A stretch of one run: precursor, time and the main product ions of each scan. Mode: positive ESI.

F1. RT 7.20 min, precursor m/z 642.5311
313.263  999 / 507.401  755 / 467.369  388 / 335.210  376 / 293.199  297 / 508.405  286 / 391.238  255 / 277.204  203 / 314.267  182 / 351.243  146

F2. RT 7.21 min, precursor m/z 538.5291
538.528  999 / 408.414  906 / 409.417  290 / 536.512  65 / 406.399  56 / 410.421  43 / 521.504  42 / 188.157  30 / 114.065  29 / 171.129  27

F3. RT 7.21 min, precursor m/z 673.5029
673.502  999 / 335.210  127 / 671.486  69 / 391.238  66 / 313.263  36 / 670.476  33 / 336.215  31 / 339.280  30 / 337.264  24 / 392.242  18

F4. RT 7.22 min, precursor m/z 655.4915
655.491  999 / 319.213  56 / 303.220  50 / 375.243  40 / 337.263  39 / 301.204  17 / 338.267  15 / 320.217  12 / 304.224  12 / 335.249  10

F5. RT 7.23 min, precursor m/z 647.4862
647.485  999 / 645.470  900 / 337.264  286 / 335.248  202 / 335.210  163 / 261.207  146 / 391.238  122 / 615.499  101 / 597.487  89 / 333.195  81

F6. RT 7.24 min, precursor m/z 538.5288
538.528  999 / 408.414  947 / 409.417  327 / 114.066  49 / 536.514  49 / 406.397  49 / 410.421  42 / 171.129  38 / 521.501  35 / 188.157  30

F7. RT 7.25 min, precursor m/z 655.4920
655.492  999 / 303.221  145 / 319.214  82 / 337.264  74 / 375.244  54 / 179.123  29 / 304.225  28 / 338.268  24 / 377.260  20 / 301.202  18

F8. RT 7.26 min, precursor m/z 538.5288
538.528  999 / 408.414  937 / 409.418  318 / 536.513  45 / 410.420  45 / 521.504  42 / 171.129  39 / 406.398  37 / 188.156  36 / 114.065  32

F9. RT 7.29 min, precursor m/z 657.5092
655.489  999 / 654.479  963 / 303.221  259 / 657.505  173 / 317.198  85 / 337.264  84 / 304.223  68 / 318.202  56 / 179.123  50 / 319.212  48

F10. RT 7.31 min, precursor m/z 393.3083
268.169  999 / 393.308  643 / 269.173  260 / 253.145  175 / 267.161  84 / 224.140  53 / 241.144  49 / 215.126  44 / 254.148  44 / 183.098  43

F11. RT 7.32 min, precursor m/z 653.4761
653.476  999 / 317.198  167 / 373.227  63 / 318.202  34 / 337.263  21 / 374.231  12 / 338.269  9 / 615.493  6

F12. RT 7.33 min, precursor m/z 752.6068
734.595  999 / 735.599  523 / 474.376  231 / 736.602  131 / 496.361  94 / 475.379  65 / 236.134  53 / 456.365  33 / 497.363  28 / 478.349  27

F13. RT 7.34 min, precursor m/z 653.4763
653.476  999 / 317.198  287 / 373.227  95 / 318.202  63 / 337.264  38 / 374.232  27 / 338.268  13 / 615.490  10 / 179.124  8 / 319.204  7

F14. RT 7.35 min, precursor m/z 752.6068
734.596  999 / 735.599  530 / 474.375  239 / 736.602  134 / 496.360  96 / 475.379  70 / 236.134  55 / 456.364  34 / 497.364  30 / 478.349  27

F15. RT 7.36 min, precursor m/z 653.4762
653.476  999 / 317.198  173 / 373.227  43 / 318.201  34 / 337.265  23 / 374.230  11 / 338.269  10 / 615.487  8 / 303.221  8 / 277.204  7

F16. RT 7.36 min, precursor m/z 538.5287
408.413  999 / 538.528  998 / 409.417  320 / 521.503  45 / 410.420  40 / 171.129  35 / 114.066  34 / 188.157  33 / 536.510  23 / 406.400  23

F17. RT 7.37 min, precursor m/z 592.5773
592.577  999 / 406.398  641 / 407.401  187 / 170.134  75 / 575.555  30 / 244.224  28 / 408.407  28 / 477.475  22 / 156.117  22 / 574.568  21

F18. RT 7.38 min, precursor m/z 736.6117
736.612  999 / 474.375  354 / 498.376  136 / 236.134  103 / 475.379  103 / 456.364  50 / 499.379  41 / 480.365  39 / 476.381  16 / 457.368  16

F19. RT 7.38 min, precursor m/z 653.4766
653.476  999 / 317.198  255 / 373.228  62 / 318.202  48 / 337.264  39 / 374.231  17 / 338.269  12 / 277.201  9 / 303.221  8 / 151.088  6

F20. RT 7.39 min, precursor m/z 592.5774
592.577  999 / 406.398  651 / 407.401  209 / 170.133  62 / 408.406  34 / 575.554  34 / 156.116  28 / 576.554  27 / 244.223  27 / 574.566  20

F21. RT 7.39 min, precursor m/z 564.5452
564.545  999 / 434.431  829 / 435.434  292 / 282.267  97 / 310.299  95 / 436.438  45 / 547.520  39 / 171.129  39 / 114.066  34 / 188.158  30

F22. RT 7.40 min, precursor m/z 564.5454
564.544  999 / 434.430  847 / 435.434  312 / 282.267  90 / 310.299  87 / 547.520  43 / 436.438  41 / 114.066  34 / 188.157  30 / 327.327  30

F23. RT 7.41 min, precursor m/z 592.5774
592.577  999 / 406.398  614 / 407.401  175 / 170.133  59 / 156.117  49 / 408.407  31 / 575.554  30 / 477.475  28 / 244.224  28 / 574.564  21

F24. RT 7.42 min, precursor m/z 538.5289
538.529  999 / 408.414  949 / 409.417  314 / 171.129  43 / 521.505  43 / 410.422  41 / 188.157  33 / 536.512  33 / 406.398  29 / 114.065  28

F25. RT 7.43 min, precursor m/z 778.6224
760.612  999 / 761.615  541 / 184.054  316 / 688.522  274 / 775.591  196 / 500.392  171 / 776.601  161 / 762.618  138 / 687.518  115 / 496.360  110

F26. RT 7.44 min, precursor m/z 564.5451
564.545  999 / 434.430  857 / 435.434  262 / 282.267  77 / 310.299  69 / 436.439  44 / 114.065  37 / 171.129  35 / 547.520  34 / 188.157  29

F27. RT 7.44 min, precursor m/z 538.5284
538.529  999 / 408.414  885 / 409.418  288 / 521.505  49 / 410.422  43 / 171.129  39 / 100.048  38 / 536.516  32 / 406.397  30 / 188.156  27

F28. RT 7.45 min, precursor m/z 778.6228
760.611  999 / 761.615  530 / 688.522  253 / 184.054  226 / 500.392  210 / 775.591  172 / 762.618  147 / 496.361  133 / 776.602  117 / 687.519  93

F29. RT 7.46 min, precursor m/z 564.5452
564.545  999 / 434.430  754 / 435.435  262 / 310.300  51 / 282.267  46 / 114.066  43 / 436.437  38 / 547.519  37 / 171.129  31 / 144.079  24

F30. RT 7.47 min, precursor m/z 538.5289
538.529  999 / 408.414  876 / 409.418  275 / 536.513  44 / 100.049  42 / 521.501  36 / 410.421  33 / 188.158  30 / 114.066  30 / 406.398  29

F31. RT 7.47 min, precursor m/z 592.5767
592.577  999 / 406.399  589 / 313.264  250 / 407.401  200 / 261.207  168 / 335.248  141 / 156.117  115 / 573.486  59 / 170.134  56 / 243.195  54

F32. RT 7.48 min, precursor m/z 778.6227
760.612  999 / 761.615  511 / 500.392  198 / 184.054  145 / 762.618  144 / 496.360  125 / 688.522  101 / 236.134  64 / 776.603  63 / 775.591  62

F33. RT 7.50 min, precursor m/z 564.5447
564.545  999 / 434.430  829 / 435.433  282 / 436.437  48 / 547.520  36 / 406.397  33 / 144.080  29 / 188.156  28 / 114.065  27 / 171.129  27

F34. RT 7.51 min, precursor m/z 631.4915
631.491  999 / 629.475  112 / 375.243  67 / 319.214  56 / 313.263  35 / 376.245  17 / 335.246  15 / 628.476  13 / 301.201  12 / 314.267  12

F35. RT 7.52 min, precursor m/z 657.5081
657.507  999 / 655.493  263 / 319.215  87 / 375.242  43 / 335.249  26 / 313.262  24 / 301.203  22 / 339.279  20 / 303.218  20 / 320.219  17

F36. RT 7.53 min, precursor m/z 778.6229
760.611  999 / 761.615  507 / 500.392  214 / 762.618  137 / 496.360  119 / 184.054  82 / 236.134  66 / 501.396  66 / 776.605  50 / 497.364  37

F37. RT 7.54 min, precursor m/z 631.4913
631.491  999 / 629.476  456 / 319.214  83 / 375.243  81 / 313.264  44 / 320.218  20 / 317.198  18 / 376.245  17 / 335.250  17 / 301.202  16

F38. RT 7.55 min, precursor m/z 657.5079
657.507  999 / 655.492  387 / 319.214  109 / 375.242  70 / 339.280  44 / 301.205  31 / 340.284  22 / 335.249  20 / 376.246  20 / 303.221  20

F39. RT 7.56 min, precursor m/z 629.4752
629.475  999 / 317.197  77 / 373.227  50 / 313.262  41 / 335.247  21 / 374.232  16 / 318.201  16 / 261.207  16 / 319.212  13 / 314.266  12

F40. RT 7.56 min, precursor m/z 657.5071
657.506  999 / 655.491  920 / 319.214  141 / 375.243  91 / 303.220  55 / 339.279  52 / 320.217  36 / 301.204  35 / 376.243  25 / 340.281  23

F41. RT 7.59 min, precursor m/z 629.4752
629.475  999 / 317.198  130 / 373.227  96 / 313.263  28 / 318.200  26 / 374.231  22 / 277.202  12 / 179.123  10 / 375.238  7 / 335.248  6

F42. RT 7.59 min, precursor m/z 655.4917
655.491  999 / 317.198  61 / 319.213  57 / 277.203  50 / 313.264  45 / 589.480  40 / 339.280  38 / 351.244  36 / 373.226  35 / 179.124  34

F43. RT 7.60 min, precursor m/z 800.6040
713.535  999 / 800.604  697 / 714.538  426 / 184.054  326 / 697.541  148 / 715.540  119 / 741.530  110 / 711.519  95 / 798.586  84 / 786.626  71

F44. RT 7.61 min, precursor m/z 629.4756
629.475  999 / 317.198  234 / 373.227  121 / 318.202  47 / 313.263  32 / 374.230  27 / 179.124  14 / 277.204  12 / 339.279  8 / 314.267  8

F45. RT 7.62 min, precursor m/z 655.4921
655.492  999 / 317.199  144 / 373.228  78 / 277.203  45 / 313.262  42 / 179.124  34 / 589.480  33 / 318.202  30 / 319.213  29 / 339.280  24

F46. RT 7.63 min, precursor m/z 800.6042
713.535  999 / 800.603  756 / 714.538  446 / 184.054  289 / 697.538  162 / 711.521  120 / 741.532  95 / 715.542  93 / 798.588  86 / 698.544  75

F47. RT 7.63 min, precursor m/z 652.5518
317.198  999 / 277.203  581 / 373.227  481 / 339.279  440 / 179.123  414 / 615.499  291 / 351.244  233 / 589.479  208 / 313.263  159 / 616.501  153

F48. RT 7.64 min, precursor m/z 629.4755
629.475  999 / 317.198  148 / 373.228  61 / 318.201  34 / 313.263  18 / 277.204  17 / 179.123  14 / 374.228  13 / 339.279  11 / 615.498  8

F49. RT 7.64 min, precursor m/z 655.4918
655.491  999 / 317.198  201 / 373.227  92 / 277.204  47 / 318.202  45 / 339.279  31 / 589.483  27 / 313.262  26 / 374.229  18 / 351.244  16

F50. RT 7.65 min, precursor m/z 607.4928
277.203  999 / 313.262  643 / 151.089  430 / 589.481  314 / 351.242  206 / 314.265  199 / 278.205  165 / 161.111  134 / 590.485  130 / 249.208  125

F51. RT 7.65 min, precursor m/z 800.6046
713.534  999 / 800.604  785 / 714.538  454 / 184.054  264 / 697.540  180 / 711.516  117 / 715.543  111 / 741.532  100 / 798.585  88 / 698.542  69

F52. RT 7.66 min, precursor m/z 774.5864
760.611  999 / 761.615  360 / 500.392  208 / 496.360  120 / 236.134  57 / 687.517  52 / 774.588  43 / 501.394  43 / 482.381  29 / 498.375  27

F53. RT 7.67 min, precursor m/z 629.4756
629.475  999 / 317.199  321 / 373.228  106 / 318.202  59 / 313.263  33 / 277.204  31 / 374.231  22 / 615.502  15 / 151.089  13 / 339.280  12

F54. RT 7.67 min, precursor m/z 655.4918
655.491  999 / 317.198  181 / 277.202  80 / 373.229  54 / 313.264  53 / 318.202  41 / 151.089  36 / 589.478  35 / 278.208  26 / 351.243  26

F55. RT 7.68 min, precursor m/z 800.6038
800.605  999 / 713.534  823 / 184.054  673 / 797.634  375 / 779.627  336 / 714.537  336 / 786.627  245 / 697.540  209 / 502.407  192 / 798.640  190

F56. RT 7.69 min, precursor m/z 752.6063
734.596  999 / 735.599  516 / 750.591  418 / 474.375  358 / 736.602  131 / 496.360  113 / 475.379  106 / 236.134  103 / 752.599  60 / 456.363  53

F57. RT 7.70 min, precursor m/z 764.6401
764.642  999 / 762.627  900 / 498.375  341 / 502.407  270 / 236.134  175 / 500.391  170 / 761.615  166 / 499.381  135 / 746.594  116 / 480.366  90

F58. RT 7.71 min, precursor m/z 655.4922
655.492  999 / 317.199  300 / 373.226  100 / 318.201  65 / 339.280  62 / 277.203  51 / 313.262  50 / 337.263  49 / 652.479  43 / 303.222  41

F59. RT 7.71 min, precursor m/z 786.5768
184.054  999 / 313.263  900 / 337.265  852 / 575.502  441 / 535.285  205 / 338.267  202 / 314.267  184 / 576.506  179 / 511.284  160 / 185.057  128

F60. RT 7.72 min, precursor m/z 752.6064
734.596  999 / 750.591  547 / 735.599  504 / 474.375  386 / 736.602  131 / 236.134  113 / 475.379  108 / 496.360  108 / 752.599  79 / 512.357  62

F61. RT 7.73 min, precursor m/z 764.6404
764.642  999 / 762.626  819 / 498.376  333 / 502.407  263 / 500.390  180 / 761.615  165 / 236.134  156 / 499.379  125 / 746.595  109 / 503.411  75

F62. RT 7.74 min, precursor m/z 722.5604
722.560  999 / 446.343  633 / 706.563  364 / 208.101  273 / 484.324  265 / 172.076  228 / 116.045  168 / 707.566  155 / 447.348  127 / 460.359  97

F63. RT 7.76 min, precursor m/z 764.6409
764.642  999 / 762.626  781 / 498.377  321 / 502.406  250 / 236.134  188 / 500.391  186 / 761.609  165 / 499.379  117 / 503.410  96 / 746.595  79

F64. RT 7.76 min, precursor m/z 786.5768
184.054  999 / 313.264  302 / 337.264  260 / 575.503  128 / 185.057  125 / 699.556  125 / 697.540  112 / 784.606  101 / 783.584  93 / 535.286  87

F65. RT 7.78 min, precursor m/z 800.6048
713.535  999 / 800.603  766 / 714.540  413 / 711.519  321 / 184.055  263 / 697.540  198 / 798.592  171 / 712.520  167 / 741.531  116 / 715.541  110

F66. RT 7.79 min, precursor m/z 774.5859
760.612  999 / 761.616  348 / 685.503  326 / 500.392  219 / 687.517  205 / 686.507  145 / 774.588  139 / 772.573  114 / 496.360  114 / 688.521  75

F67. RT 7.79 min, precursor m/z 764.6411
764.642  999 / 762.629  807 / 498.377  319 / 502.408  271 / 761.609  196 / 236.134  188 / 500.390  169 / 499.379  110 / 503.410  100 / 480.363  80

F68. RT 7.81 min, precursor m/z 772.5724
685.503  999 / 687.516  561 / 760.612  460 / 686.506  417 / 772.573  368 / 688.521  205 / 500.392  150 / 496.360  101 / 184.053  99 / 769.604  93

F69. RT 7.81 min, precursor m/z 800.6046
713.534  999 / 800.604  824 / 714.538  430 / 711.519  386 / 184.054  323 / 798.591  239 / 697.540  204 / 712.521  200 / 715.540  123 / 797.636  121

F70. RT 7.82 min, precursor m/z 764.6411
764.641  999 / 762.625  818 / 498.376  331 / 502.407  267 / 761.608  185 / 236.134  182 / 500.391  169 / 499.379  130 / 503.409  82 / 474.374  74

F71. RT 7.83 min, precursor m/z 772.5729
685.503  999 / 687.516  491 / 686.506  463 / 772.572  339 / 760.610  310 / 688.519  174 / 500.391  136 / 671.522  77 / 184.054  76 / 496.359  74

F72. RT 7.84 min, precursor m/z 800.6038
713.534  999 / 800.604  984 / 711.518  609 / 714.537  470 / 184.054  368 / 798.587  341 / 712.522  239 / 697.540  184 / 715.541  151 / 797.636  150

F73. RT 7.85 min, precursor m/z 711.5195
711.519  999 / 679.494  273 / 680.494  88 / 708.544  84 / 674.610  78 / 343.215  72 / 681.502  48 / 709.550  46 / 277.203  46 / 432.330  46

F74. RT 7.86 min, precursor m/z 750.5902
750.590  999 / 734.595  782 / 474.375  426 / 735.598  327 / 236.134  123 / 475.378  110 / 512.356  106 / 496.360  81 / 456.364  62 / 736.602  57

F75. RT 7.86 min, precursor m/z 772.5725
685.502  999 / 686.507  466 / 687.517  399 / 772.572  344 / 760.611  190 / 688.520  137 / 500.393  95 / 769.600  76 / 184.053  67 / 758.592  58

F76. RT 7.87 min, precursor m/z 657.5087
657.507  999 / 303.221  511 / 337.264  135 / 304.225  84 / 319.214  78 / 179.124  74 / 655.496  65 / 377.260  55 / 209.172  45 / 275.227  44

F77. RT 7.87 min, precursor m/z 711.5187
711.518  999 / 343.216  235 / 679.492  170 / 680.495  88 / 708.544  82 / 674.611  62 / 344.219  55 / 375.244  55 / 681.504  50 / 709.543  47

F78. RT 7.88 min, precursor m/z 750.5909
750.590  999 / 734.595  646 / 474.375  398 / 735.598  277 / 512.356  109 / 236.134  108 / 475.379  107 / 481.289  81 / 496.359  72 / 456.364  58

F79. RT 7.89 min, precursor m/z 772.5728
685.503  999 / 686.506  465 / 772.574  345 / 687.515  342 / 688.519  122 / 760.612  106 / 500.392  56 / 698.537  51 / 671.525  46 / 713.499  44

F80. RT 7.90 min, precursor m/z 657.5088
657.508  999 / 303.221  531 / 319.215  126 / 304.224  112 / 179.123  85 / 337.267  75 / 655.494  70 / 377.260  63 / 375.245  50 / 275.228  35

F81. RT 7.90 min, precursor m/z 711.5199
711.520  999 / 343.216  303 / 679.495  178 / 674.611  112 / 680.497  108 / 708.549  97 / 344.218  80 / 375.242  72 / 337.266  72 / 709.574  55

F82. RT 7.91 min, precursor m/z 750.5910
750.590  999 / 734.595  561 / 474.375  362 / 735.599  234 / 481.288  191 / 475.379  106 / 512.356  104 / 236.134  95 / 456.364  57 / 496.360  52

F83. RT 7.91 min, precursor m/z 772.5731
685.503  999 / 686.506  460 / 772.572  329 / 687.515  305 / 688.519  92 / 760.612  72 / 698.534  52 / 317.198  43 / 500.392  42 / 671.523  39

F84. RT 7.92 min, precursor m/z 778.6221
760.611  999 / 776.607  661 / 761.615  520 / 500.392  261 / 184.054  226 / 688.521  178 / 775.591  141 / 762.619  140 / 496.361  122 / 778.614  92

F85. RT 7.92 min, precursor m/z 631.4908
631.491  999 / 319.213  149 / 375.244  133 / 628.514  70 / 629.517  54 / 629.477  49 / 320.216  30 / 313.262  28 / 376.248  26 / 236.134  26

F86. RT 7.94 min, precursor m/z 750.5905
750.590  999 / 734.595  447 / 474.375  292 / 735.598  188 / 512.355  96 / 475.378  78 / 236.134  77 / 496.359  44 / 456.364  44 / 481.289  41

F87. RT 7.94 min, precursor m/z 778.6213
760.610  999 / 776.605  837 / 761.615  529 / 500.391  258 / 688.520  256 / 184.054  225 / 775.590  179 / 496.360  134 / 762.617  133 / 687.514  133

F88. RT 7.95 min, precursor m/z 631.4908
631.491  999 / 628.509  204 / 629.517  141 / 319.213  140 / 502.405  97 / 629.479  93 / 236.133  91 / 375.242  89 / 530.373  63 / 474.306  59

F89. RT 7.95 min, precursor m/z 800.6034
800.604  999 / 711.519  991 / 713.532  619 / 712.523  535 / 798.590  504 / 714.538  265 / 184.054  225 / 697.540  116 / 538.371  111 / 741.528  74

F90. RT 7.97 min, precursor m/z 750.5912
750.591  999 / 734.596  377 / 474.375  278 / 735.598  158 / 512.356  99 / 475.379  77 / 236.134  66 / 456.364  43 / 496.360  36 / 736.603  31

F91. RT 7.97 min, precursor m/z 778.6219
760.611  999 / 776.606  915 / 761.616  525 / 500.391  299 / 184.054  194 / 688.521  193 / 775.591  157 / 762.619  148 / 496.361  148 / 778.615  139

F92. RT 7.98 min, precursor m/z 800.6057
800.606  999 / 711.520  978 / 713.534  693 / 798.590  516 / 712.523  458 / 714.538  252 / 184.054  206 / 797.634  148 / 538.371  148 / 697.543  105

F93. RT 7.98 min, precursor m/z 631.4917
628.516  999 / 631.491  700 / 629.514  490 / 502.407  440 / 236.134  394 / 362.246  237 / 406.399  113 / 503.406  98 / 484.394  94 / 474.376  86

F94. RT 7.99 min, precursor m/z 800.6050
711.520  999 / 800.605  586 / 713.533  465 / 712.523  462 / 798.591  454 / 714.538  194 / 184.054  97 / 786.628  88 / 797.635  87 / 697.543  78

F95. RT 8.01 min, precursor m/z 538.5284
538.528  999 / 408.414  829 / 406.397  454 / 536.514  453 / 409.419  243 / 407.400  147 / 282.267  91 / 100.047  89 / 521.501  44 / 422.432  43

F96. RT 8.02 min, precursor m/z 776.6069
776.607  999 / 760.611  480 / 500.392  240 / 761.615  222 / 686.506  195 / 687.513  96 / 512.355  90 / 236.134  80 / 773.577  75 / 501.395  71

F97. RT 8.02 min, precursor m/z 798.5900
711.520  999 / 712.523  470 / 798.589  396 / 713.532  315 / 795.620  139 / 796.629  130 / 714.537  99 / 737.614  83 / 778.619  72 / 502.408  68

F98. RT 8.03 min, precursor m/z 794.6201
711.519  999 / 794.617  519 / 712.523  369 / 736.611  289 / 737.615  134 / 502.407  128 / 792.606  107 / 778.621  106 / 776.608  105 / 713.532  91

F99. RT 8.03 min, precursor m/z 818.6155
758.595  999 / 729.528  756 / 731.544  529 / 759.599  496 / 816.599  485 / 730.532  374 / 818.612  358 / 815.495  276 / 732.548  247 / 498.377  204

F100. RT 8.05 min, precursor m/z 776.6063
776.607  999 / 760.612  364 / 500.392  237 / 761.615  168 / 686.506  154 / 512.356  92 / 501.395  74 / 236.134  66 / 687.513  66 / 773.576  60

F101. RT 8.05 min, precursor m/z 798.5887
711.519  999 / 712.523  460 / 798.588  408 / 713.531  282 / 795.621  188 / 796.630  182 / 778.621  95 / 714.536  85 / 737.615  77 / 502.407  72

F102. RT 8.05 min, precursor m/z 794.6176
711.519  999 / 794.618  684 / 712.523  361 / 736.610  292 / 792.631  237 / 502.407  179 / 778.621  156 / 776.607  143 / 737.615  133 / 713.529  95

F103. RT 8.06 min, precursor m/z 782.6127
761.614  999 / 762.620  384 / 184.054  370 / 760.610  271 / 750.590  268 / 779.618  235 / 500.391  199 / 782.614  167 / 501.395  164 / 236.134  163

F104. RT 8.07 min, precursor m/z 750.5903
750.590  999 / 474.375  262 / 512.356  106 / 475.379  75 / 236.134  74 / 734.595  72 / 456.364  38 / 513.358  33 / 735.598  31 / 494.344  27

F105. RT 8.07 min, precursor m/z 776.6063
776.607  999 / 686.506  230 / 500.392  218 / 760.611  216 / 761.615  99 / 512.356  91 / 773.576  89 / 687.512  80 / 685.503  75 / 501.394  67

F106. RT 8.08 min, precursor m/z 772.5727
685.503  999 / 686.507  440 / 772.573  373 / 500.391  201 / 687.511  131 / 512.356  108 / 236.134  68 / 698.535  57 / 760.613  46 / 317.198  43

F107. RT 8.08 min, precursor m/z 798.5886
711.519  999 / 712.522  462 / 798.588  399 / 796.630  222 / 713.529  199 / 795.621  157 / 778.622  119 / 502.406  87 / 737.614  70 / 779.625  62

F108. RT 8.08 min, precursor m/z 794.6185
711.519  999 / 794.618  575 / 792.636  323 / 712.523  318 / 736.610  241 / 778.621  191 / 502.407  175 / 776.605  137 / 737.614  113 / 779.626  80

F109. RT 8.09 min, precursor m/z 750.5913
750.591  999 / 474.376  260 / 512.356  103 / 475.379  74 / 236.134  69 / 734.596  47 / 456.365  38 / 513.360  33 / 494.345  25 / 735.600  19

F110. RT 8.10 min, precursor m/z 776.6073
776.607  999 / 686.507  221 / 500.392  217 / 760.611  138 / 512.356  96 / 773.576  88 / 687.512  79 / 685.503  74 / 762.627  66 / 761.615  65

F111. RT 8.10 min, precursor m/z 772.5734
685.504  999 / 686.507  460 / 772.574  401 / 500.392  231 / 687.512  145 / 512.355  117 / 236.134  74 / 698.537  60 / 501.395  49 / 317.199  46

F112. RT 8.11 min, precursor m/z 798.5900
711.520  999 / 712.524  464 / 798.590  426 / 796.631  321 / 713.531  239 / 778.622  211 / 795.622  177 / 502.407  113 / 779.626  103 / 737.615  78

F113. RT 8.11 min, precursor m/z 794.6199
711.519  999 / 794.618  630 / 712.523  343 / 774.627  335 / 792.635  334 / 736.611  316 / 778.624  308 / 502.408  254 / 775.633  185 / 776.612  169

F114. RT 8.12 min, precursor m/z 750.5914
750.591  999 / 474.375  292 / 512.356  113 / 475.379  83 / 236.134  79 / 736.611  61 / 456.365  46 / 734.595  40 / 513.359  36 / 494.345  25

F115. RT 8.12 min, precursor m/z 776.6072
776.607  999 / 500.392  256 / 686.507  244 / 762.627  212 / 760.612  128 / 687.513  116 / 773.577  105 / 512.356  103 / 236.134  90 / 685.504  82

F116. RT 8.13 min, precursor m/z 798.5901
711.520  999 / 796.632  466 / 712.523  446 / 713.533  424 / 798.590  410 / 778.622  251 / 795.622  198 / 737.614  143 / 715.549  143 / 502.407  141

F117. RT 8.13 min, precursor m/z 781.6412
778.620  999 / 762.627  963 / 779.625  471 / 763.630  436 / 498.376  270 / 500.392  255 / 760.612  241 / 184.054  151 / 236.134  148 / 761.615  130

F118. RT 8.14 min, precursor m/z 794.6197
711.519  999 / 774.628  933 / 794.620  664 / 736.611  645 / 775.631  523 / 778.622  445 / 792.632  414 / 712.523  371 / 759.600  367 / 502.406  325

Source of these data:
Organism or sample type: Cortinarius caperatus
Mass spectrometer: impact HD
Extract: methanol
Setting: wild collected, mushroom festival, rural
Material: mushroom fruiting body tissue
Dataset: Mount Pisgah Mushrooms 2019 Samples
